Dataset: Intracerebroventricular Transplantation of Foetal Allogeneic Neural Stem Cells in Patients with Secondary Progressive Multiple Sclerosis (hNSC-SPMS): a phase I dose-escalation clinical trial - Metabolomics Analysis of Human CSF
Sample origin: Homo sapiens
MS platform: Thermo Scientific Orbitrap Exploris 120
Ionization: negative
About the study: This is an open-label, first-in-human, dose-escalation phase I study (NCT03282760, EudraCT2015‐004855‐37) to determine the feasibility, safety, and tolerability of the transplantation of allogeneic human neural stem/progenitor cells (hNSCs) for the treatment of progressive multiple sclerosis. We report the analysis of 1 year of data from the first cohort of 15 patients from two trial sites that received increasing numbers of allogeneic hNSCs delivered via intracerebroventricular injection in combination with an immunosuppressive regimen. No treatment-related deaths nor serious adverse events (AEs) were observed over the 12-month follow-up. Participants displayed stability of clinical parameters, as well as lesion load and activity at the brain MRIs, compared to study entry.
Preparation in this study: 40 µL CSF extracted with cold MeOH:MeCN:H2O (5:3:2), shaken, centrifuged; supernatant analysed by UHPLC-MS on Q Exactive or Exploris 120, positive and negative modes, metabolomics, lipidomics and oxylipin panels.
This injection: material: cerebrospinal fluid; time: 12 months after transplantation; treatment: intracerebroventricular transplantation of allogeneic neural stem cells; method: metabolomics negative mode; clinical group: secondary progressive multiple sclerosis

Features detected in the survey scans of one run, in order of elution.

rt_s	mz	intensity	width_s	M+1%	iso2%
34	401.051	6.1e5	3	12	4
34	98.956	4.8e5	1	-	-
34	310.969	3.3e5	3	10	-
34	345.905	1.9e5	3	-	-
34	461.146	1.4e5	4	-	-
34	238.896	1.1e5	2	-	-
34	405.029	1.1e5	2	-	-
34	118.942	1.0e5	3	-	-
34	256.940	9.2e4	1	-	-
34	355.577	7.8e4	2	-	-
34	184.955	1.3e6	2	5	2
34	288.988	1.1e6	3	9	-
34	290.945	9.2e5	2	-	-
34	196.885	5.4e5	2	-	-
34	203.947	3.6e5	2	-	-
34	273.010	2.5e5	2	-	-
34	302.052	1.9e5	5	-	-
34	274.972	1.7e5	2	-	-
34	326.934	1.6e5	3	-	-
34	353.899	1.2e5	2	-	-
34	115.040	1.2e5	6	-	-
34	140.965	1.1e5	2	-	-
34	443.061	8.9e4	2	-	-
34	551.030	8.6e4	2	-	-
34	358.045	8.1e4	3	-	-
34	182.960	7.5e4	2	-	-
35	435.045	7.8e5	5	15	6
35	213.002	2.8e5	3	9	-
35	328.943	2.7e5	2	-	-
35	439.963	1.2e5	2	-	-
35	250.932	1.1e5	3	-	-
35	124.040	1.0e5	2	-	-
35	168.999	9.8e4	3	-	-
35	291.945	9.5e4	2	-	-
35	121.030	7.7e4	14	-	-
35	160.939	7.1e4	2	-	-
35	202.950	1.2e6	2	6	44
35	438.966	4.8e5	2	-	-
35	247.937	2.9e5	2	-	-
35	293.943	2.4e5	3	-	-
35	440.961	2.0e5	2	-	-
35	299.093	1.9e5	3	33	-
35	254.949	1.6e5	3	-	-
35	116.949	1.3e5	2	-	-
35	330.938	1.2e5	2	-	-
35	494.886	9.8e4	2	-	-
35	314.927	9.7e4	2	-	-
35	247.438	8.6e4	1	-	-
35	178.951	7.8e4	2	-	-
35	496.882	7.2e4	1	-	-
35	329.940	7.1e4	3	-	-
35	344.907	9.4e5	2	6	38
35	292.945	6.3e5	2	8	34
35	98.956	5.1e5	1	-	-
35	442.874	2.5e5	2	-	-
35	310.953	2.1e5	2	-	-
35	366.889	1.6e5	2	-	-
35	240.896	1.2e5	2	-	-
35	420.994	1.1e5	2	-	-
35	158.960	1.1e5	3	-	-
35	86.025	9.9e4	29	-	-
35	206.943	9.0e4	2	-	-
35	444.870	8.9e4	2	-	-
35	464.856	7.7e4	2	-	-
35	495.884	7.2e4	2	-	-
35	312.953	6.9e4	3	-	-
35	368.884	6.7e4	2	-	-
35	536.934	1.5e5	2	-	-
35	406.992	1.4e5	3	-	-
35	275.008	7.9e4	2	-	-
36	135.895	4.6e5	2	-	-
36	248.978	2.1e5	1	-	-
36	304.898	1.7e5	1	-	-
36	137.892	1.3e5	3	-	-
36	220.916	1.2e5	4	-	-
36	304.941	1.1e5	4	-	-
36	266.940	1.1e5	1	-	-
36	348.815	8.7e4	2	-	-
36	136.892	1.5e6	2	-	-
36	188.856	6.0e5	2	-	-
36	161.046	5.5e5	6	-	-
36	254.982	5.4e5	4	-	-
36	293.045	4.0e5	5	-	-
36	94.981	2.6e5	4	-	-
36	132.900	2.2e5	4	-	-
36	196.923	1.3e5	3	-	-
36	97.960	1.2e5	4	-	-
36	78.959	8.3e4	3	-	-
36	79.957	7.4e4	4	-	-
36	237.007	1.2e6	4	9	-
36	260.078	8.9e5	5	15	-
36	216.909	6.6e5	4	-	-
36	85.029	6.4e5	2	-	-
36	174.041	6.2e5	2	-	-
36	283.914	6.2e5	4	-	-
36	481.660	4.6e5	6	48	-
36	289.068	4.2e5	5	-	-
36	599.194	3.7e5	6	-	-
36	264.943	3.6e5	3	-	-
36	242.067	2.9e5	5	-	-
36	302.099	2.9e5	3	-	-
36	264.906	2.5e5	4	-	-
36	189.854	2.1e5	2	-	-
36	207.015	1.2e5	2	-	-
36	182.898	1.2e5	3	-	-
36	170.884	1.2e5	3	-	-
36	276.109	8.1e4	2	-	-
36	608.160	7.5e4	1	-	-
36	229.047	7.2e4	2	-	-
37	112.012	6.8e5	3	12	-
37	286.909	4.9e5	4	-	-
37	154.919	4.7e5	3	-	-
37	210.029	2.2e5	3	-	-
37	98.964	1.2e5	4	-	-
37	543.661	1.1e5	1	-	-
37	221.012	1.1e5	1	-	-
37	242.991	9.1e4	2	-	-
37	638.124	7.4e4	4	-	-
37	178.905	6.2e5	4	-	-
37	208.857	2.8e5	2	-	-
37	179.903	2.4e5	4	-	-
37	180.902	1.8e5	4	-	-
37	268.851	1.5e5	2	-	-
37	156.916	1.4e5	3	-	-
37	72.993	9.2e4	4	-	-
37	228.842	8.0e4	2	-	-
37	189.004	2.9e5	3	-	-
37	290.088	2.8e5	2	-	-
37	285.911	2.6e5	4	-	-
37	145.014	2.5e5	5	-	-
37	288.778	1.7e5	3	-	-
37	128.035	1.5e5	3	-	-
37	632.204	1.2e5	2	-	-
37	600.197	1.2e5	3	-	-
37	284.089	1.0e5	3	-	-
37	373.100	9.9e4	4	-	-
37	189.495	9.0e4	4	-	-
37	303.943	8.6e4	2	-	-
37	142.999	8.1e4	2	-	-
37	310.103	7.7e4	3	-	-
37	241.012	5.1e5	3	-	-
37	202.072	5.0e5	4	-	-
37	209.030	4.3e5	3	-	-
37	88.988	3.7e5	2	-	-
37	208.986	2.3e5	2	-	-
37	259.022	2.1e5	5	-	-
37	188.056	2.0e5	3	-	-
37	94.981	2.0e5	2	-	-
37	98.967	1.8e5	2	-	-
37	543.159	1.7e5	2	-	-
37	99.009	1.6e5	3	-	-
37	93.021	1.4e5	8	-	-
37	326.065	1.4e5	2	-	-
37	254.078	1.1e5	2	-	-
37	356.983	1.1e5	1	-	-
37	131.035	1.1e5	5	-	-
37	264.952	1.0e5	3	-	-
37	187.025	8.0e4	2	-	-
37	180.860	8.0e4	2	-	-
38	333.059	8.3e5	3	9	-
38	571.112	5.3e5	4	-	-
38	231.099	4.7e5	2	-	-
38	193.035	4.3e5	2	-	-
38	179.056	4.2e5	2	-	-
38	206.860	3.4e5	3	-	-
38	573.108	3.3e5	4	28	-
38	248.023	2.8e5	2	-	-
38	197.973	2.3e5	1	-	-
38	87.973	2.2e5	2	-	-
38	355.088	2.1e5	3	-	-
38	337.078	2.0e5	2	-	-
38	840.003	1.9e5	2	-	-
38	500.090	1.7e5	3	-	-
38	289.115	1.6e5	3	-	-
38	279.567	1.4e5	3	-	-
38	204.034	1.4e5	3	-	-
38	199.805	1.3e5	3	-	-
38	560.140	1.3e5	2	-	-
38	329.483	1.2e5	1	-	-
38	260.089	1.2e5	2	-	-
38	301.983	1.1e5	2	-	-
38	432.091	7.3e4	2	-	-
38	720.150	7.0e4	1	-	-
38	274.104	8.7e5	3	13	-
38	558.168	4.5e5	3	30	-
38	96.970	4.5e5	4	-	-
38	140.976	4.1e5	2	-	-
38	132.937	3.4e5	3	-	-
38	80.975	3.3e5	3	-	-
38	117.019	2.7e5	4	-	-
38	365.246	2.7e5	3	-	-
38	133.014	2.6e5	3	-	-
38	146.046	2.5e5	3	-	-
38	228.993	2.3e5	2	-	-
38	132.030	2.3e5	2	-	-
38	197.022	2.1e5	3	-	-
38	275.125	2.0e5	3	-	-
38	89.970	1.9e5	2	-	-
38	353.060	1.5e5	2	-	-
38	872.010	1.2e5	2	-	-
